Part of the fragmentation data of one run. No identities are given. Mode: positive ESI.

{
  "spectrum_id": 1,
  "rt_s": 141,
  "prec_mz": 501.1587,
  "mz_values": [446.126,501.153,498.601,498.090,449.689,305.159,480.713,203.058,343.957,385.156],
  "intensity_values": [100,87,56,53,51,49,44,35,34,34]
}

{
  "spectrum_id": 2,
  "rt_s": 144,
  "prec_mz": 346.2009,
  "mz_values": [153.047,214.136,103.062,201.126,305.195,304.281,154.068,285.170,193.051,328.178],
  "intensity_values": [100,56,53,45,45,42,41,40,39,38]
}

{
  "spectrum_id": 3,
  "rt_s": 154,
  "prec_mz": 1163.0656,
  "mz_values": [241.068,242.067,239.088,1112.991,1087.699,181.049,126.028,1061.569,175.010,245.070],
  "intensity_values": [100,46,39,31,31,30,29,28,26,26]
}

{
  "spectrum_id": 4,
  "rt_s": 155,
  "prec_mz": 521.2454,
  "mz_values": [513.772,518.295,378.146,489.489,502.940,229.012,431.108,139.036,241.064,503.337],
  "intensity_values": [100,100,92,92,92,90,90,86,86,86]
}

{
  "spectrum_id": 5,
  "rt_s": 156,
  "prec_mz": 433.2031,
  "mz_values": [433.203,209.072,186.181,427.023,227.965,245.082,241.070,386.959,159.069,303.924],
  "intensity_values": [100,14,13,11,10,10,9,9,9,8]
}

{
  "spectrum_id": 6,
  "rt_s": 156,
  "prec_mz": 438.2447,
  "mz_values": [176.107,299.196,264.137,311.110,432.895,436.347,416.185,231.056,241.067,300.205],
  "intensity_values": [100,100,90,90,88,88,82,80,78,78]
}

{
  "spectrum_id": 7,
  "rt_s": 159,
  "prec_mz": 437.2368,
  "mz_values": [437.240,398.233,425.268,349.713,213.048,142.051,366.167,434.201,348.107,155.073],
  "intensity_values": [100,29,29,25,24,23,23,22,21,21]
}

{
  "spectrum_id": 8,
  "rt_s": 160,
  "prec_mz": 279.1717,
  "mz_values": [120.078,170.056,169.082,231.113,181.046,258.993,197.054,258.919,219.057,166.094],
  "intensity_values": [100,56,53,49,48,45,44,44,43,42]
}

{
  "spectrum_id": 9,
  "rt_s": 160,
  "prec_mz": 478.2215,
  "mz_values": [478.228,338.109,473.103,257.123,159.099,185.161,450.255,459.266,110.975,218.930],
  "intensity_values": [100,38,38,35,31,31,30,30,29,29]
}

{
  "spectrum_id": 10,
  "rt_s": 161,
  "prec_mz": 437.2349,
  "mz_values": [437.236,430.456,434.881,364.091,362.198,223.947,374.713,430.935,247.149,384.415],
  "intensity_values": [100,19,19,16,16,15,15,15,14,14]
}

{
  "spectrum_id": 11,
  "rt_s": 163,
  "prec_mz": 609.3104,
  "mz_values": [609.315,274.167,331.775,367.120,606.532,355.983,607.758,284.153,283.154,551.090],
  "intensity_values": [100,21,18,17,17,16,16,16,15,15]
}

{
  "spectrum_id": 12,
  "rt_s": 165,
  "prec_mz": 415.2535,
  "mz_values": [415.256,133.087,241.067,401.732,413.266,203.135,382.201,195.084,252.127,389.917],
  "intensity_values": [100,59,39,27,26,24,23,22,22,21]
}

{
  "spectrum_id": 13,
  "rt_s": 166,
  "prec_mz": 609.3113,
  "mz_values": [609.310,563.295,459.223,205.097,313.206,253.180,307.124,551.519,517.243,559.320],
  "intensity_values": [100,27,25,21,21,20,17,17,17,17]
}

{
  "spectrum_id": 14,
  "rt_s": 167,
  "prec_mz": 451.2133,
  "mz_values": [451.208,448.226,449.006,404.389,121.077,449.235,393.216,418.837,338.212,241.073],
  "intensity_values": [100,55,47,46,44,44,43,43,42,40]
}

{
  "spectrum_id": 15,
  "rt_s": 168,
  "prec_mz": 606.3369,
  "mz_values": [502.926,604.336,248.132,263.109,301.203,418.727,521.343,485.183,559.221,376.067],
  "intensity_values": [100,100,90,88,88,85,83,81,81,79]
}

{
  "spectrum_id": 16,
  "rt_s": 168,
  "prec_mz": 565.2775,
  "mz_values": [565.283,550.622,385.228,191.096,510.228,555.481,555.804,343.108,399.080,248.129],
  "intensity_values": [100,11,10,10,9,8,8,8,8,8]
}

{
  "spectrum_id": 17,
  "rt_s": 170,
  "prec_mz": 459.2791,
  "mz_values": [241.071,177.114,239.087,453.746,255.106,318.164,457.231,457.267,245.098,446.143],
  "intensity_values": [100,47,46,42,40,32,31,31,30,30]
}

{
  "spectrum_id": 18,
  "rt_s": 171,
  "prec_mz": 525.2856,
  "mz_values": [525.288,364.193,220.057,251.817,307.114,177.791,397.658,266.130,304.094,307.173],
  "intensity_values": [100,19,18,18,18,16,15,15,15,15]
}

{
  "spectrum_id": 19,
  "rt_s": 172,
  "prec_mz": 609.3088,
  "mz_values": [609.310,604.113,181.108,402.211,367.170,506.172,588.768,176.036,267.149,347.139],
  "intensity_values": [100,16,15,14,13,13,13,13,13,12]
}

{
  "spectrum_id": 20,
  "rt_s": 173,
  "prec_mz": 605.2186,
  "mz_values": [605.222,319.108,603.202,247.146,321.070,367.166,432.196,199.071,449.082,335.177],
  "intensity_values": [100,17,17,16,15,14,14,14,14,13]
}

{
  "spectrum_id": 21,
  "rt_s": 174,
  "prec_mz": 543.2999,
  "mz_values": [543.294,261.131,332.185,136.081,174.092,391.183,499.278,501.780,239.090,132.962],
  "intensity_values": [100,38,34,33,28,28,27,27,26,26]
}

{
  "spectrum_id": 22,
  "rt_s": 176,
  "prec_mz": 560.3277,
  "mz_values": [520.393,543.304,273.205,558.035,428.266,298.243,351.215,446.866,434.761,455.248],
  "intensity_values": [100,74,69,68,64,58,55,54,51,51]
}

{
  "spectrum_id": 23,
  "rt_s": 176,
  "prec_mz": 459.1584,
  "mz_values": [241.067,239.087,173.153,457.280,225.107,245.126,240.085,137.994,246.155,406.285],
  "intensity_values": [100,44,32,31,31,28,28,26,25,25]
}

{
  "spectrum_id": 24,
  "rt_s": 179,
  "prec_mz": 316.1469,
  "mz_values": [316.150,314.267,301.157,97.066,132.082,159.059,261.102,283.144,245.148,250.905],
  "intensity_values": [100,13,12,11,11,10,10,10,10,10]
}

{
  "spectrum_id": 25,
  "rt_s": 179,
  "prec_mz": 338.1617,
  "mz_values": [338.162,299.110,195.123,259.891,137.095,174.190,129.051,237.121,209.041,280.028],
  "intensity_values": [100,16,16,14,13,13,12,12,11,11]
}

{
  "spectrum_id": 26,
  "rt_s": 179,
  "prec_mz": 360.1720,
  "mz_values": [360.175,309.679,159.069,293.938,157.079,210.110,160.077,181.054,203.019,247.058],
  "intensity_values": [100,26,24,24,24,24,22,22,21,21]
}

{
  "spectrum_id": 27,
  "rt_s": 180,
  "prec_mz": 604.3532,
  "mz_values": [604.356,587.330,471.528,403.170,440.135,181.068,589.328,543.626,319.102,430.890],
  "intensity_values": [100,31,26,24,23,22,22,21,21,20]
}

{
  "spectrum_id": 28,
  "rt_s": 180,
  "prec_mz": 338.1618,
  "mz_values": [338.161,96.130,318.174,253.136,196.948,301.179,336.133,335.658,295.141,311.194],
  "intensity_values": [100,13,12,11,11,11,11,10,10,10]
}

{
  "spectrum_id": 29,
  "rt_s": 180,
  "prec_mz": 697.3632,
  "mz_values": [697.361,499.189,326.173,445.034,542.299,610.303,695.711,203.064,253.105,219.051],
  "intensity_values": [100,15,15,14,13,13,13,12,12,12]
}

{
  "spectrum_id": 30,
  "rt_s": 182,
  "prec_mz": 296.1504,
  "mz_values": [296.151,258.256,218.139,208.983,239.087,201.002,239.229,185.113,277.121,237.220],
  "intensity_values": [100,28,17,17,16,15,15,15,14,13]
}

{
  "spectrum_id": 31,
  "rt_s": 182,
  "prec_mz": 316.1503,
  "mz_values": [316.152,155.031,237.140,123.116,107.054,242.026,280.198,273.156,241.036,128.040],
  "intensity_values": [100,52,50,48,47,45,45,44,42,41]
}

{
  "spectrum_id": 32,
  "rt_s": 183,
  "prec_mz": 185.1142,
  "mz_values": [185.116,141.961,125.027,170.059,165.166,139.076,114.952,124.922,160.980,159.969],
  "intensity_values": [100,25,24,24,21,19,18,18,17,17]
}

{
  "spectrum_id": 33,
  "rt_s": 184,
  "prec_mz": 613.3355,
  "mz_values": [613.338,610.309,611.325,288.203,393.198,581.115,598.895,151.072,399.204,611.754],
  "intensity_values": [100,19,19,8,8,8,8,8,8,7]
}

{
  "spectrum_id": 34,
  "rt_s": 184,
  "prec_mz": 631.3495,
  "mz_values": [631.357,177.114,533.589,133.091,455.278,560.276,629.589,623.327,222.161,543.292],
  "intensity_values": [100,30,30,30,30,30,30,25,25,24]
}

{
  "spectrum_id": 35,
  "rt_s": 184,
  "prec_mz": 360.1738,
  "mz_values": [360.174,199.184,227.172,358.281,309.704,167.079,336.162,342.250,140.068,210.110],
  "intensity_values": [100,17,16,15,12,12,10,10,10,10]
}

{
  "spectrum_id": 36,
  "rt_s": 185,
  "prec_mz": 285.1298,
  "mz_values": [285.132,247.822,157.089,121.066,268.202,242.077,227.083,242.928,243.234,120.076],
  "intensity_values": [100,20,18,18,18,17,17,17,16,16]
}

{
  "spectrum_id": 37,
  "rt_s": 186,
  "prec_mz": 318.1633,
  "mz_values": [318.163,260.250,316.149,303.126,124.085,229.202,263.141,290.139,316.224,299.148],
  "intensity_values": [100,10,9,8,8,8,8,8,8,7]
}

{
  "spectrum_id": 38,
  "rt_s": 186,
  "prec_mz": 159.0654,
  "mz_values": [159.064,113.964,135.089,97.966],
  "intensity_values": [100,12,10,4]
}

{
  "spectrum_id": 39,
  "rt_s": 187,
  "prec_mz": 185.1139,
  "mz_values": [185.115,163.119,133.974,78.033,181.156,170.061,141.952,145.099,143.960,159.961],
  "intensity_values": [100,21,18,17,15,15,14,14,12,11]
}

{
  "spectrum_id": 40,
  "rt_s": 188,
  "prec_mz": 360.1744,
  "mz_values": [360.175,227.176,318.376,305.139,241.268,327.156,357.721,285.167,357.677,137.064],
  "intensity_values": [100,9,3,3,3,3,3,3,3,3]
}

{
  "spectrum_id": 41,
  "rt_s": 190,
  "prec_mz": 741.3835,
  "mz_values": [741.386,738.033,738.752,641.707,727.935,320.718,739.118,652.226,618.442,638.750],
  "intensity_values": [100,17,11,10,9,8,8,8,8,8]
}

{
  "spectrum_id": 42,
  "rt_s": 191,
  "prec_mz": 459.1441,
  "mz_values": [241.069,457.231,242.074,107.145,415.215,181.044,240.144,244.133,169.102,407.176],
  "intensity_values": [100,41,11,9,9,8,7,7,7,7]
}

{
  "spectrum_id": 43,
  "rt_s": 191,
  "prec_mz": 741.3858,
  "mz_values": [741.386,195.067,642.741,665.006,636.815,696.766,638.036,483.116,284.156,227.113],
  "intensity_values": [100,7,6,6,5,5,5,5,5,5]
}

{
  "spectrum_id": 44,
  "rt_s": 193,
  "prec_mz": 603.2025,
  "mz_values": [603.203,577.670,349.181,600.201,601.655,520.725,570.773,600.323,393.204,277.061],
  "intensity_values": [100,14,13,13,13,12,12,11,11,11]
}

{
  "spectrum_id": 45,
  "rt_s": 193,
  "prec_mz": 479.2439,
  "mz_values": [479.248,477.235,133.068,145.020,265.098,297.144,133.083,267.118,307.152,199.102],
  "intensity_values": [100,17,13,13,12,12,11,11,11,11]
}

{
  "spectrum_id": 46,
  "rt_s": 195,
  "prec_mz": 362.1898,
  "mz_values": [362.190,360.164,188.100,360.682,326.234,250.153,339.183,342.166,283.244,254.147],
  "intensity_values": [100,9,9,7,6,5,5,5,5,4]
}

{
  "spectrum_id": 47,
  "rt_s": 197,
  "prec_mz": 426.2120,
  "mz_values": [426.217,347.120,423.210,367.116,370.024,423.718,285.169,241.070,385.250,421.162],
  "intensity_values": [100,9,9,9,9,9,8,8,8,8]
}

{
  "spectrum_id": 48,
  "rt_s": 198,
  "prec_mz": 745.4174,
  "mz_values": [745.415,743.374,592.318,741.399,451.223,126.055,161.030,388.959,457.097,743.146],
  "intensity_values": [100,10,9,8,7,7,7,7,7,6]
}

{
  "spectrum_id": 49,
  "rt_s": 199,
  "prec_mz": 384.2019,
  "mz_values": [384.206,205.130,156.138,111.042,175.097,368.792,340.081,232.131,219.125,283.124],
  "intensity_values": [100,53,19,12,12,12,11,11,11,11]
}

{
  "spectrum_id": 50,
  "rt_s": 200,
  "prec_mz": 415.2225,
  "mz_values": [349.168,413.198,208.105,296.160,99.046,232.120,221.162,120.074,234.082,230.179],
  "intensity_values": [100,99,82,75,70,69,68,67,65,64]
}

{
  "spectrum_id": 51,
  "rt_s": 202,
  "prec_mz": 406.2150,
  "mz_values": [406.216,404.191,381.408,393.182,404.706,229.136,223.167,386.204,152.113,395.723],
  "intensity_values": [100,18,8,7,7,7,6,6,6,5]
}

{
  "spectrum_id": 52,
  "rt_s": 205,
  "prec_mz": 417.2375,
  "mz_values": [415.213,417.240,159.089,406.863,278.182,395.122,395.874,198.058,133.086,359.246],
  "intensity_values": [100,31,20,19,18,18,16,16,15,15]
}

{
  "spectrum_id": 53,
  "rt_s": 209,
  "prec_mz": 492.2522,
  "mz_values": [492.251,399.187,481.268,490.229,243.120,299.210,396.092,423.211,435.533,481.754],
  "intensity_values": [100,22,22,22,21,21,21,21,20,20]
}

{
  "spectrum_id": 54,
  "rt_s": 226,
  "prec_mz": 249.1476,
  "mz_values": [249.145,247.137,106.070,184.098,247.210,131.005,229.118,102.110,214.909],
  "intensity_values": [100,65,43,41,34,33,29,25,20]
}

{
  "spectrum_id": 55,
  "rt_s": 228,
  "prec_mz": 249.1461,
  "mz_values": [249.144,230.116,105.072,226.109,159.066,231.131,135.056,161.096,216.007,247.140],
  "intensity_values": [100,24,23,23,22,21,19,19,19,19]
}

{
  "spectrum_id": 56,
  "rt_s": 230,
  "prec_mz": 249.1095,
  "mz_values": [249.109,212.038,163.110,212.087,233.227,76.914,162.993,135.019,243.104,180.982],
  "intensity_values": [100,26,26,24,24,23,23,22,22,21]
}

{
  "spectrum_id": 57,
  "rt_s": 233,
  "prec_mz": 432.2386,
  "mz_values": [207.106,139.116,209.127,111.025,161.101,260.122,279.179,411.202,99.066,370.085],
  "intensity_values": [100,91,91,89,89,89,89,87,85,85]
}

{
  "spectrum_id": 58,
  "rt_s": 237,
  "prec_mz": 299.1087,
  "mz_values": [299.112,109.107,189.134,231.110,297.237,215.020,268.134,211.060,225.069,283.167],
  "intensity_values": [100,39,39,34,33,32,31,29,29,29]
}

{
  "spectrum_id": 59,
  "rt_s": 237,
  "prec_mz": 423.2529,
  "mz_values": [423.251,110.078,136.123,156.081,217.126,110.063,350.324,275.144,350.224,421.259],
  "intensity_values": [100,83,80,80,78,73,70,69,67,67]
}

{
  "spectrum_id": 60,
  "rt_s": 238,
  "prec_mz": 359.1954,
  "mz_values": [235.100,299.196,290.227,319.208,243.058,335.210,334.223,323.171,317.199,299.124],
  "intensity_values": [100,92,81,74,70,66,62,57,55,51]
}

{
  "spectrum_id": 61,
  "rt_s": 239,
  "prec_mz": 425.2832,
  "mz_values": [423.280,423.237,425.288,299.155,149.016,350.235,222.903,342.895,422.290,422.200],
  "intensity_values": [100,78,66,59,52,51,49,43,42,40]
}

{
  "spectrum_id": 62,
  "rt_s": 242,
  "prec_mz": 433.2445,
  "mz_values": [433.244,414.222,240.106,332.127,275.176,311.224,164.936,387.249,293.181,293.227],
  "intensity_values": [100,51,50,50,49,48,47,46,44,43]
}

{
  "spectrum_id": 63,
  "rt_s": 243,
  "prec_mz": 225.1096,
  "mz_values": [225.113,189.125,209.190,189.090,95.084,190.950,109.102,205.117,223.177,223.090],
  "intensity_values": [100,25,23,21,20,19,16,15,14,10]
}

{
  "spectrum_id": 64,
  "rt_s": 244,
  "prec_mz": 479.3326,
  "mz_values": [251.164,245.172,170.054,239.126,209.064,477.381,252.160,255.151,372.098,436.876],
  "intensity_values": [100,33,32,32,31,31,31,31,31,30]
}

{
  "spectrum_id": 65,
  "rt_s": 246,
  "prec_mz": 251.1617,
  "mz_values": [251.162,249.147,233.149,201.151,245.746,169.157,217.193,222.087,249.109,109.061],
  "intensity_values": [100,22,10,6,5,5,4,4,4,4]
}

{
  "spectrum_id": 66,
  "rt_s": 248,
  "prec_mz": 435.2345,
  "mz_values": [433.204,433.268,97.030,294.202,335.122,173.085,111.046,158.069,239.081,419.232],
  "intensity_values": [100,40,34,30,29,28,26,26,26,24]
}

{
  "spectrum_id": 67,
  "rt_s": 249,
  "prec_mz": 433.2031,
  "mz_values": [406.116,155.069,148.075,299.110,414.228,266.052,205.123,294.228,224.063,311.229],
  "intensity_values": [100,76,71,67,62,60,56,56,53,53]
}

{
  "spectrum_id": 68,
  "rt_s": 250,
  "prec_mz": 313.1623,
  "mz_values": [313.161,212.200,311.138,213.202,242.187,306.720,311.188,277.184,115.080,275.170],
  "intensity_values": [100,44,26,24,20,17,17,16,16,12]
}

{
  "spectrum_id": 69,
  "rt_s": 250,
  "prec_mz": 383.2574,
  "mz_values": [381.229,381.303,124.975,128.951,365.246,133.072,253.127,326.184,354.659,367.173],
  "intensity_values": [100,50,46,38,37,35,32,32,32,32]
}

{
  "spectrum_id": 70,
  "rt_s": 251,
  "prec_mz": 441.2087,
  "mz_values": [441.209,199.074,237.164,427.241,261.118,385.235,439.257,438.200,125.133,234.127],
  "intensity_values": [100,25,24,23,23,23,22,21,20,20]
}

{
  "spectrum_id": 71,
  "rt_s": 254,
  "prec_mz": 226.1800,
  "mz_values": [207.140,208.161,93.066,178.086,173.132,121.105,149.087,165.127,191.186,208.181],
  "intensity_values": [100,92,89,87,79,77,72,70,70,68]
}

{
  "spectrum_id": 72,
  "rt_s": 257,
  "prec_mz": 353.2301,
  "mz_values": [353.228,351.206,351.144,186.053,284.932,241.126,116.073,295.052,241.063,349.899],
  "intensity_values": [100,29,24,20,20,19,17,17,16,16]
}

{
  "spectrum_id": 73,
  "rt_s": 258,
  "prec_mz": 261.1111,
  "mz_values": [261.111,236.962,202.090,194.040,242.227,155.137,205.131,211.063,199.911,123.155],
  "intensity_values": [100,16,15,13,13,12,12,12,9,8]
}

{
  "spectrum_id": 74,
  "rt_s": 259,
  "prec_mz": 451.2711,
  "mz_values": [449.232,153.087,315.153,305.169,195.109,109.100,110.073,433.223,448.741,235.094],
  "intensity_values": [100,84,79,74,73,70,66,64,64,63]
}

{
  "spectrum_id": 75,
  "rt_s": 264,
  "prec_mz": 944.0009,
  "mz_values": [943.989,929.357,817.218,816.615,778.537,940.976,137.055,941.745,437.088,467.164],
  "intensity_values": [100,52,40,39,37,36,35,33,32,32]
}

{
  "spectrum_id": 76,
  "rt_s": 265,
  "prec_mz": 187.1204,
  "mz_values": [187.120,95.095,178.078,125.988,160.107,111.082,84.009,141.090,163.907,133.031],
  "intensity_values": [100,12,11,10,10,9,9,9,9,8]
}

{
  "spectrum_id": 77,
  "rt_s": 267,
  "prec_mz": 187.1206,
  "mz_values": [187.123,97.070,177.086,160.075,146.999,132.044,145.116,142.092,169.115,185.115],
  "intensity_values": [100,32,24,23,20,18,18,16,16,16]
}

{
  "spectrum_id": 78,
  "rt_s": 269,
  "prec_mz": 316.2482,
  "mz_values": [316.251,257.179,205.128,205.052,251.076,157.177,205.083,227.182,175.179,259.134],
  "intensity_values": [100,32,25,23,23,22,21,19,18,18]
}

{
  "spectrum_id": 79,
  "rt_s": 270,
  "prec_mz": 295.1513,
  "mz_values": [295.153,158.968,235.131,293.171,277.187,259.166,103.116,226.957,277.220,177.097],
  "intensity_values": [100,31,25,25,22,21,20,20,20,20]
}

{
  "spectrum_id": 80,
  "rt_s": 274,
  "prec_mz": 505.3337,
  "mz_values": [505.334,247.124,120.074,245.057,409.243,464.013,188.065,284.160,376.805,503.253],
  "intensity_values": [100,24,24,24,23,22,21,21,18,18]
}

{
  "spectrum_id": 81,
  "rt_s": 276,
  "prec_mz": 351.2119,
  "mz_values": [351.216,315.199,194.973,349.289,332.290,294.188,237.990,149.058,349.202,349.208],
  "intensity_values": [100,27,26,25,24,23,22,20,19,18]
}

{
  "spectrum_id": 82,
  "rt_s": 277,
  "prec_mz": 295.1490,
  "mz_values": [295.153,197.846,251.095,112.923,114.138,197.119,250.950,99.066,107.087,293.132],
  "intensity_values": [100,45,43,42,42,39,39,37,37,37]
}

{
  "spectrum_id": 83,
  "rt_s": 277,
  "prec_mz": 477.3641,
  "mz_values": [250.179,249.147,475.272,249.310,429.078,156.113,169.854,199.164,308.141,117.055],
  "intensity_values": [100,64,55,33,30,30,28,27,27,24]
}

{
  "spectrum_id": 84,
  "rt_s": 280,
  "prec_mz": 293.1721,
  "mz_values": [293.171,226.966,291.140,235.124,136.027,143.047,164.918,275.167,187.149,123.040],
  "intensity_values": [100,47,40,38,37,36,36,35,34,33]
}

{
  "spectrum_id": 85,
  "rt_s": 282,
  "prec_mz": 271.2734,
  "mz_values": [271.275,240.233,254.251,211.213,193.195,96.080,252.232,241.233,193.085,205.191],
  "intensity_values": [100,49,23,10,8,8,8,8,7,7]
}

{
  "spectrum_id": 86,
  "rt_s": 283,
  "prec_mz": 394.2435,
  "mz_values": [392.295,173.133,308.186,331.192,289.167,307.087,121.037,392.247,261.050,276.198],
  "intensity_values": [100,98,90,90,87,79,75,75,71,69]
}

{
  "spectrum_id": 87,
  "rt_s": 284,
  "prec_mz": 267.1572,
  "mz_values": [207.117,265.144,101.029,152.951,190.096,248.133,151.106,247.138],
  "intensity_values": [100,100,98,95,95,86,79,68]
}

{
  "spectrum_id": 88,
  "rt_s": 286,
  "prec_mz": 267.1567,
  "mz_values": [267.153,209.090,247.208,257.154,220.136,165.058,225.107,249.146,251.208,265.135],
  "intensity_values": [100,49,46,46,45,43,41,32,32,31]
}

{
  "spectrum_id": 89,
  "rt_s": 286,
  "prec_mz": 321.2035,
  "mz_values": [321.202,262.209,319.184,305.070,112.055,191.118,263.164,281.208,277.230,245.101],
  "intensity_values": [100,59,33,27,26,25,21,21,18,17]
}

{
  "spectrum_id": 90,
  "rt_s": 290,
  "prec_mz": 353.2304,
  "mz_values": [353.231,351.263,245.084,246.024,259.163,129.064,288.913,311.184,329.026,330.222],
  "intensity_values": [100,27,21,18,18,17,17,17,15,15]
}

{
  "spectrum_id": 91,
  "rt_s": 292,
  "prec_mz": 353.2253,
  "mz_values": [353.226,351.220,226.139,306.267,147.079,127.123,274.220,251.069,306.009,309.151],
  "intensity_values": [100,31,26,26,25,23,22,22,22,21]
}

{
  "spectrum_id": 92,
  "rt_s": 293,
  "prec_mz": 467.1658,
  "mz_values": [245.078,246.083,453.246,465.293,288.162,403.178,110.916,135.010,465.206,249.146],
  "intensity_values": [100,18,12,10,9,9,9,9,9,8]
}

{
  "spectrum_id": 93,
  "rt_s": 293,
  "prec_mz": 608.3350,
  "mz_values": [608.333,605.318,490.559,177.094,578.311,594.242,602.499,604.803,387.265,419.232],
  "intensity_values": [100,39,31,30,29,29,29,26,24,24]
}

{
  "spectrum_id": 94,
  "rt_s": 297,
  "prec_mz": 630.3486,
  "mz_values": [630.351,280.263,278.249,316.288,628.231,388.170,603.795,308.105,250.244,171.139],
  "intensity_values": [100,38,30,20,20,19,18,18,17,17]
}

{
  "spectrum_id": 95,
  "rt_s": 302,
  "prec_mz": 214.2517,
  "mz_values": [125.983,137.128,195.137,212.131,172.983,130.091,187.986],
  "intensity_values": [100,92,92,71,63,57,41]
}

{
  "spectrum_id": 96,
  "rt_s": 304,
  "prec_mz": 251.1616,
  "mz_values": [251.163,249.109,121.105,135.077,243.024,137.097,209.113,249.148,233.190,249.186],
  "intensity_values": [100,35,34,32,32,31,31,26,25,25]
}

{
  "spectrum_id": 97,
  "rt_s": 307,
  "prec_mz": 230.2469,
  "mz_values": [230.248,228.271,228.186,212.024,190.005,184.209,192.179,206.948,180.979,166.134],
  "intensity_values": [100,29,12,11,10,10,10,10,9,9]
}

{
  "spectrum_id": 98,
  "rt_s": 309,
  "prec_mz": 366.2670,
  "mz_values": [348.247,366.264,288.152,137.100,271.108,308.126,286.897,156.074,233.157,349.254],
  "intensity_values": [100,44,37,36,36,36,36,34,32,32]
}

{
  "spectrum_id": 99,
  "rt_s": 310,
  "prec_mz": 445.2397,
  "mz_values": [445.242,443.241,442.020,443.352,417.506,373.182,241.070,356.220,334.657,399.177],
  "intensity_values": [100,13,8,8,8,7,6,6,6,6]
}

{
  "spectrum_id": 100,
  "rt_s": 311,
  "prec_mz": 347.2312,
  "mz_values": [347.230,345.205,287.207,157.092,328.337,311.212,327.216,169.994,215.113,251.243],
  "intensity_values": [100,64,52,49,47,46,45,42,42,42]
}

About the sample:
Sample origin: Homo sapiens
MS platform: maXis
Preparation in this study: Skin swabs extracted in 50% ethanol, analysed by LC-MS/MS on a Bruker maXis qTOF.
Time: day 6
Material: facial skin swab
Study: 3D molecular analysis of skin surface Time Course -man-Face. MS/MS Data
MassIVE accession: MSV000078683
